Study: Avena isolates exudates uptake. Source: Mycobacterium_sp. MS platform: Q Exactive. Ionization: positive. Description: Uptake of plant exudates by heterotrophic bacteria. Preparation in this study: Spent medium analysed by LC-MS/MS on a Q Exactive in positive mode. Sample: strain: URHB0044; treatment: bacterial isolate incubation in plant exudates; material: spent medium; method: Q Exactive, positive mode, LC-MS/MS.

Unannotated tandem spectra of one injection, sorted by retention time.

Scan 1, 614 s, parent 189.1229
70.066/256
84.082/167
88.040/35
112.076/1000
116.071/30
126.092/506
127.095/29
129.103/161
130.087/136
144.102/50
149.024/85
172.097/138
189.124/413

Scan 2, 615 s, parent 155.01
57.035/125
98.985/1000
155.011/150

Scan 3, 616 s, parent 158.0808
56.051/208
58.066/233
68.050/93
70.066/224
74.932/241
76.929/190
82.066/108
86.061/151
88.077/173
100.076/835
112.076/1000
113.071/39
114.056/163
128.071/522
130.087/671
140.071/266
142.050/40
158.082/100

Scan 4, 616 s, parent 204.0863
57.071/44
60.045/41
70.066/38
88.040/124
100.076/40
101.018/42
112.076/45
114.055/78
126.055/39
128.071/238
138.055/35
140.071/313
149.024/295
157.077/39
158.082/1000
186.076/790
188.056/80
204.088/55

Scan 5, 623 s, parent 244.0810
67.019/27
84.045/73
88.043/28
97.029/378
97.066/41
114.055/42
130.050/1000
142.050/54
180.066/146
226.072/361
227.105/35
244.083/52

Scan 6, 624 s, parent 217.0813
60.045/115
70.066/21
84.045/498
85.029/23
100.076/100
106.050/1000
111.045/65
116.035/37
117.103/74
126.056/32
153.067/85
155.071/35
171.077/101
173.081/38
173.140/97
199.072/70
217.083/64

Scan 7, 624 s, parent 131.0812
56.051/375
57.046/66
58.066/187
60.045/56
68.050/53
70.066/259
72.045/120
72.069/139
72.082/69
84.045/519
85.029/135
85.077/445
86.061/274
87.092/75
88.040/270
102.056/865
114.056/130
131.082/1000

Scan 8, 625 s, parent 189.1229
70.066/248
112.076/1000
113.079/33
129.103/181
130.087/116
154.086/25
172.097/111
189.124/367

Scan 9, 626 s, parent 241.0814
60.045/28
84.045/1000
85.066/264
102.055/23
129.067/33
130.050/355
195.078/21
223.070/35
241.082/106

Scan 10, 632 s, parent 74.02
54.721/419
56.051/1000
57.046/533
62.338/426
71.065/459

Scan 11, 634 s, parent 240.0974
60.045/145
84.045/35
85.065/28
95.061/282
110.072/33
112.072/30
161.932/37
166.098/227
194.093/912
196.108/137
212.104/177
222.088/43
240.099/1000

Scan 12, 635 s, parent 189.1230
70.066/221
112.076/1000
126.092/22
129.103/164
130.087/113
149.023/70
172.097/136
189.124/331

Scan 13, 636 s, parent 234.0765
80.027/29
104.072/144
110.063/27
112.074/278
130.051/40
144.993/1000
234.077/515

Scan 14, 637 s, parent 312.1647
87.045/51
91.055/262
103.040/1000
103.076/49
147.066/53
149.024/198
191.091/95
221.102/65

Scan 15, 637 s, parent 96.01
68.050/1000

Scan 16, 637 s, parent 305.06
113.889/111
177.044/454
219.175/183
235.086/108
305.060/1000

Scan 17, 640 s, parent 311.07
103.040/312
103.076/55
111.033/43
131.004/38
135.934/44
137.977/39
233.164/51
237.869/42
253.068/163
290.785/37
311.072/1000

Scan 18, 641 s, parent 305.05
77.057/153
80.949/251
151.065/172
177.044/1000
190.001/208
195.055/238
219.176/420
235.086/732

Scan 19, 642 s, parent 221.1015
59.050/330
87.045/314
99.045/30
103.040/1000
103.076/420
104.043/23
119.071/55
147.065/29
163.097/24

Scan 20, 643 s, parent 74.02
51.317/567
56.050/1000

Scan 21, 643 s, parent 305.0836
75.094/18
177.044/135
219.174/28
239.801/19
305.088/1000

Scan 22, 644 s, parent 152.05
58.066/206
59.074/236
152.048/1000

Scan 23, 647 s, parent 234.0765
66.894/37
73.029/46
73.103/40
99.045/92
112.074/364
144.993/1000
216.088/58
225.197/56
229.947/53
234.077/654

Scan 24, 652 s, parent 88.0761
70.066/312
71.070/7
72.045/55
72.082/111
88.077/1000

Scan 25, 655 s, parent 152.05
54.937/19
58.066/209
59.074/270
62.944/20
64.028/21
68.983/23
97.016/22
134.060/29
152.048/1000

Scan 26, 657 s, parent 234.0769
73.029/46
91.000/33
112.074/269
121.066/36
144.993/1000
170.916/42
234.078/450

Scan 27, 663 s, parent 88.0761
70.066/318
72.045/61
72.082/105
88.076/1000

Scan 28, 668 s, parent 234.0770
112.074/293
144.994/1000
184.121/46
234.077/840

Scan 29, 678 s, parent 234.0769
69.018/30
72.104/28
72.972/30
103.041/28
112.074/239
144.993/1000
171.842/36
234.077/751

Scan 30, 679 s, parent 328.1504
65.981/51
98.985/939
114.055/390
174.992/212
210.125/91
227.103/1000
238.123/50
286.137/59
328.151/976

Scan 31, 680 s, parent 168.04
126.022/1000
144.033/89
149.024/338
151.018/108
152.071/74

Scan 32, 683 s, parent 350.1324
112.898/59
234.122/286
249.085/131
278.113/648
322.137/142
350.132/1000

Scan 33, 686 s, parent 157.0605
83.061/22
95.061/29
98.976/31
108.855/22
111.056/917
115.851/22
116.973/127
116.987/46
118.126/22
139.051/736
152.970/33
157.061/1000

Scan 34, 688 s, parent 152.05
53.347/18
56.475/20
58.066/210
59.074/266
63.566/21
73.406/22
82.362/22
152.048/1000

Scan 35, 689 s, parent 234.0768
103.039/66
112.074/322
144.993/1000
182.890/27
234.077/608

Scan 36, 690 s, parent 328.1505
98.985/365
114.056/320
168.066/24
174.993/105
183.114/65
185.093/76
196.072/33
210.124/87
227.103/1000
228.106/36
282.144/22
328.151/930

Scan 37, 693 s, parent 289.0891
126.067/168
127.037/105
127.069/14
185.043/41
186.113/43
193.941/10
284.328/12
289.090/1000

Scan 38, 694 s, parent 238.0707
78.072/56
89.060/60
97.029/92
109.029/671
154.050/317
164.071/378
189.815/62
192.065/745
238.071/1000

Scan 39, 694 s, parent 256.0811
60.045/34
95.887/23
97.029/1000
114.055/33
127.039/91
130.050/126
142.050/105
192.065/33
226.071/96
238.072/31
256.081/89

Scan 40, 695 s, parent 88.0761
70.066/316
72.045/53
72.082/119
88.076/1000

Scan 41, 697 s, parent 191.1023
62.061/1000
84.045/281
96.045/114
111.045/43
128.071/378
130.050/177
149.023/135
172.061/44
173.092/114
174.076/332
191.103/142

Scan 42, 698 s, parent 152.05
51.909/19
58.066/270
59.074/274
81.872/22
100.946/25
134.060/41
152.048/1000

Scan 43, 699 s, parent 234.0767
60.937/22
112.074/283
144.993/1000
234.077/594

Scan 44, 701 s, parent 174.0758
56.050/22
62.061/25
70.066/35
82.066/20
84.045/46
85.029/21
98.959/22
98.985/121
114.055/79
127.087/102
128.071/624
129.074/22
131.824/21
156.066/112
174.076/1000

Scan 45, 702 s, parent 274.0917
84.045/80
97.029/528
109.029/38
114.055/40
127.040/70
130.050/1000
142.050/213
154.049/20
192.066/44
226.071/182
238.072/343
256.082/181
274.094/41

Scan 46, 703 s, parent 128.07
81.046/62
82.066/498
83.061/88
84.045/703
96.968/51
100.076/98
110.060/92
128.071/1000

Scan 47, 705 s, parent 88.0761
70.066/292
72.045/53
72.082/122
88.076/1000

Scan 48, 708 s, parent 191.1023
62.061/1000
84.045/244
127.088/32
128.071/298
130.050/159
130.087/39
173.093/95
174.077/374
191.103/114

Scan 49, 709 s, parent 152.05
58.066/256
59.074/285
134.061/24
152.048/1000

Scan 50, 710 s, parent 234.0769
112.074/250
144.993/1000
212.843/46
213.205/32
217.056/52
234.077/688

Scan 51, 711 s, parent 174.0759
82.066/17
84.045/61
85.029/29
98.985/101
114.056/20
127.087/100
128.071/596
128.092/17
129.075/24
130.040/15
130.051/19
156.065/80
174.077/1000

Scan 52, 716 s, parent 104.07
58.066/128
60.082/30
69.035/266
70.066/33
73.989/25
86.061/327
87.045/1000
88.077/32
104.071/55

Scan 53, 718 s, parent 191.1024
62.061/1000
84.045/220
127.087/25
128.071/265
130.050/162
130.086/39
149.024/39
173.093/114
174.077/336
191.103/129

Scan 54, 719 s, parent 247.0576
60.954/35
98.985/1000
104.993/154
130.087/271
173.022/552
193.838/47
247.058/48

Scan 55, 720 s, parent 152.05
58.066/223
59.074/319
89.061/23
152.048/1000

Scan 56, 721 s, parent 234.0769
54.934/27
71.995/28
82.048/24
112.074/277
140.917/30
144.993/1000
154.952/34
234.077/590

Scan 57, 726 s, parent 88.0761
70.066/297
71.070/6
72.045/50
72.082/111
88.076/1000

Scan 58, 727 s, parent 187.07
83.086/98
88.022/851
104.993/48
105.049/49
143.926/37
169.061/29
187.072/1000

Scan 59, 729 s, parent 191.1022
56.046/22
62.061/1000
83.875/25
84.045/230
128.071/277
130.050/147
149.024/202
156.064/30
173.092/127
174.077/456
191.103/117

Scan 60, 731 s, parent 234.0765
88.022/68
112.074/320
116.138/75
125.948/60
144.993/1000
209.070/66
234.077/768

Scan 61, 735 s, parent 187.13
51.959/21
62.928/23
63.960/22
83.086/115
88.022/1000
91.065/22
139.054/29
187.127/623

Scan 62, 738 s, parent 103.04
56.051/65
58.066/144
74.061/72
74.097/184
86.061/184
103.040/1000

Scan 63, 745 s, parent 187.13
71.051/28
83.086/108
88.022/1000
88.091/23
104.993/30
123.056/30
130.939/25
152.138/29
187.127/731

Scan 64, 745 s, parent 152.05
51.029/20
51.968/21
58.066/213
59.074/310
59.895/25
152.048/1000

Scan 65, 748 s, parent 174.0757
70.066/37
71.050/23
86.061/28
88.022/27
98.985/105
113.959/22
114.056/1000
115.087/27
116.071/32
128.071/409
154.886/23
158.082/40
174.076/331

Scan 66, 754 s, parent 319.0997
52.979/31
85.035/41
98.060/47
157.048/468
185.043/176
276.162/44
319.101/1000

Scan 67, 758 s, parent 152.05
52.013/23
58.066/179
59.074/279
101.909/26
111.050/29
134.061/49
152.048/1000

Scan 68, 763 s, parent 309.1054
59.061/265
60.057/1000
63.975/31
69.095/33
70.033/28
126.081/35
237.084/185
245.944/40
281.110/46
288.901/41
309.106/175

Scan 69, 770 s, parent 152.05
58.066/157
59.074/308
66.083/18
81.105/20
90.960/20
152.048/1000

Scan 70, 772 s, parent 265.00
70.011/35
97.004/39
108.942/37
182.081/75
223.977/162
230.103/153
241.988/403
248.113/1000
256.003/51
265.004/260

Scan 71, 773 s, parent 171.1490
71.964/18
72.045/372
83.086/122
89.072/911
171.150/1000

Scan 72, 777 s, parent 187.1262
83.086/160
88.022/1000
134.893/27
142.069/31
187.127/520

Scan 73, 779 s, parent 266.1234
86.061/64
87.045/47
97.029/31
98.061/105
104.071/56
116.071/89
128.071/34
182.081/91
194.081/27
212.092/26
230.103/174
248.113/1000
249.116/66
266.124/225

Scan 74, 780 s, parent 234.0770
51.926/37
88.023/54
112.074/215
138.157/47
144.993/1000
234.076/638
